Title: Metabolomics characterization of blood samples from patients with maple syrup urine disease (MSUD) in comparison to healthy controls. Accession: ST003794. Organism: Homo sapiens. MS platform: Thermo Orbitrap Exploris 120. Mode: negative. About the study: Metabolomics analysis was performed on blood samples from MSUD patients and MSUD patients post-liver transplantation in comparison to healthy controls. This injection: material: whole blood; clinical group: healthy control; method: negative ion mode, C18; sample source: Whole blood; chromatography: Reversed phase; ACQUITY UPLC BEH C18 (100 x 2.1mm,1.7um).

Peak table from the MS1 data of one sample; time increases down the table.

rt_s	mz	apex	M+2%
35	475.9235	7.8e4	-
35	435.0314	7.5e4	-
35	172.0017	6.7e4	-
35	232.9207	6.1e4	-
35	310.1508	6.0e5	-
35	198.9755	1.9e5	-
35	131.9443	1.9e5	-
35	368.8930	1.7e5	-
35	274.9053	1.6e5	-
35	278.9864	1.4e5	-
35	281.0513	1.2e5	-
35	164.9570	1.2e5	-
35	322.9952	1.2e5	-
35	344.8485	1.1e5	-
35	224.8192	9.6e4	-
35	205.0175	9.1e4	-
35	166.9751	9.0e4	-
35	329.0619	8.5e4	-
35	360.9895	8.3e4	-
35	229.0118	7.6e4	-
35	260.7614	7.0e4	-
35	136.9416	6.5e4	-
35	101.9338	2.5e5	-
35	242.0518	2.2e5	-
35	392.9375	1.4e5	-
35	187.0976	1.2e5	-
35	117.9758	1.2e5	-
35	324.7934	1.1e5	-
35	202.9874	1.1e5	-
35	362.1094	9.6e4	-
35	426.0356	8.8e4	-
35	298.7569	7.1e4	-
35	300.9084	6.0e4	-
36	204.0199	3.0e5	-
36	373.2092	1.8e5	-
36	112.8972	1.6e5	-
36	182.8345	1.2e5	-
36	281.0360	1.0e5	-
36	310.9344	7.6e4	-
36	366.1090	4.4e5	-
36	160.9355	4.3e5	-
36	188.0460	3.2e5	-
36	368.1086	2.9e5	-
36	376.9635	1.6e5	-
36	206.0170	1.3e5	-
36	110.9001	1.2e5	-
36	310.0675	1.0e5	-
36	190.0430	1.0e5	-
36	212.9268	9.8e4	-
36	198.0747	4.1e5	-
36	115.0401	2.9e5	-
36	213.0856	9.7e4	-
36	278.0771	6.2e4	-
37	352.9191	1.3e5	-
37	171.9469	1.1e5	-
37	105.0193	8.9e4	-
37	366.0142	7.9e4	-
37	156.9447	7.1e4	-
37	278.9291	1.1e5	-
37	74.9619	9.2e4	-
37	254.9421	8.8e4	-
37	414.9559	8.3e4	-
37	246.8715	7.2e4	-
37	386.0171	4.6e4	-
37	78.9189	7.4e5	-
37	156.9871	1.4e5	-
37	181.0094	1.1e5	-
37	215.0273	1.1e5	-
37	188.8840	5.6e4	-
38	134.8946	5.8e5	-
38	186.8869	8.7e4	-
38	117.0205	7.3e4	-
38	84.9907	6.3e4	-
38	230.8402	6.3e4	-
38	165.8374	6.2e4	-
38	458.9666	4.6e4	-
38	210.9314	3.0e5	-
38	187.8848	9.4e4	-
38	334.9484	7.6e4	-
38	262.9552	6.0e4	-
38	206.0104	5.9e4	-
38	431.9277	5.3e4	-
38	293.9323	5.2e4	-
38	163.8403	4.8e4	-
38	270.8586	4.8e4	-
38	352.8616	4.7e4	-
38	99.0064	3.9e5	-
38	316.9789	1.6e5	-
38	114.9803	7.0e4	-
38	189.8818	5.8e4	-
38	336.8878	5.3e4	-
38	88.0404	6.9e5	-
38	71.0138	6.2e5	-
38	114.0561	4.3e5	-
38	317.9768	2.3e5	-
38	254.8846	1.0e5	-
38	415.9537	1.0e5	-
38	271.0008	5.8e4	-
38	294.9031	5.8e4	-
39	211.9292	3.4e5	-
39	213.9263	1.3e5	-
39	98.9668	9.9e4	-
39	68.0016	6.4e4	-
39	232.8374	5.7e4	-
39	125.0179	5.4e4	-
39	184.0979	4.9e4	-
39	376.9061	4.9e4	-
39	398.9821	4.7e4	-
39	228.0812	4.6e4	-
39	333.9508	1.8e5	-
39	200.0331	6.3e4	-
39	82.0285	5.3e4	-
39	166.9937	1.7e5	-
39	303.9611	7.3e4	-
39	318.9744	6.6e4	-
39	218.0225	5.3e4	-
39	246.0208	4.9e4	-
39	264.0279	4.8e4	-
40	136.8917	7.4e5	-
40	135.8948	2.6e5	-
40	373.2093	2.3e5	-
40	332.9529	1.6e5	-
40	132.9002	1.2e5	-
40	137.8919	8.4e4	-
40	182.0458	6.4e4	-
40	229.0584	5.9e4	-
40	319.9352	5.6e4	-
40	175.9526	4.7e4	-
40	177.9682	5.5e5	-
40	138.0561	2.6e5	-
40	278.9814	2.6e5	-
40	191.1077	1.8e5	-
40	157.9010	9.2e4	-
40	290.9450	7.0e4	-
40	121.0295	6.2e4	-
40	152.0718	5.6e4	-
40	168.0302	5.4e4	-
40	292.0338	4.9e4	-
40	176.0387	4.6e4	-
40	173.0455	4.5e4	-
40	165.0419	1.8e5	-
40	189.0074	5.9e4	-
40	281.9712	8.8e4	-
40	293.0317	6.1e4	-
40	194.0459	5.6e4	-
41	89.0244	5.2e5	-
41	221.9580	5.1e5	-
41	239.0326	4.4e4	-
41	164.0717	5.3e5	-
41	191.1078	5.0e5	-
41	159.9392	4.8e5	-
41	115.0401	2.5e5	-
41	307.0473	2.2e5	-
41	161.9356	2.2e5	-
41	190.0544	2.0e5	-
41	306.0494	1.3e5	36
41	335.0230	9.3e4	-
41	237.9165	7.9e4	-
41	178.0510	7.8e4	-
41	142.9250	7.1e4	-
41	272.0991	6.2e4	-
41	230.0126	4.6e4	-
41	238.9128	2.8e5	-
41	235.0976	1.7e5	-
41	194.9058	1.4e5	-
41	359.1249	1.0e5	-
41	411.1297	1.0e5	-
41	200.8589	8.5e4	-
41	235.9658	5.8e4	-
41	283.0029	4.7e4	-
41	289.9796	4.6e4	-
41	239.9127	4.3e4	-
42	120.0316	2.9e5	-
42	145.9658	6.2e4	-
42	118.9269	1.3e5	-
42	240.9685	8.2e4	-
42	376.9874	4.7e4	-
42	117.9287	5.1e5	-
42	114.9341	2.2e5	-
43	177.9682	7.5e5	-
43	218.8520	5.5e4	-
43	127.0013	2.2e5	-
43	147.9588	1.9e5	-
44	78.9189	7.0e5	-
44	118.9269	1.3e5	-
44	176.9703	1.3e5	-
44	214.8594	1.0e5	-
44	80.9168	7.0e5	-
44	89.0244	3.9e5	-
45	78.9189	6.9e5	-
45	117.9287	4.7e5	-
45	114.9341	2.2e5	-
45	187.8847	4.4e4	-
45	217.8539	2.3e5	-
45	191.9838	9.4e4	-
45	121.0295	7.1e4	-
46	147.9588	2.0e5	-
46	89.0245	3.5e5	-
46	176.9501	1.1e5	-
47	159.9392	3.9e5	-
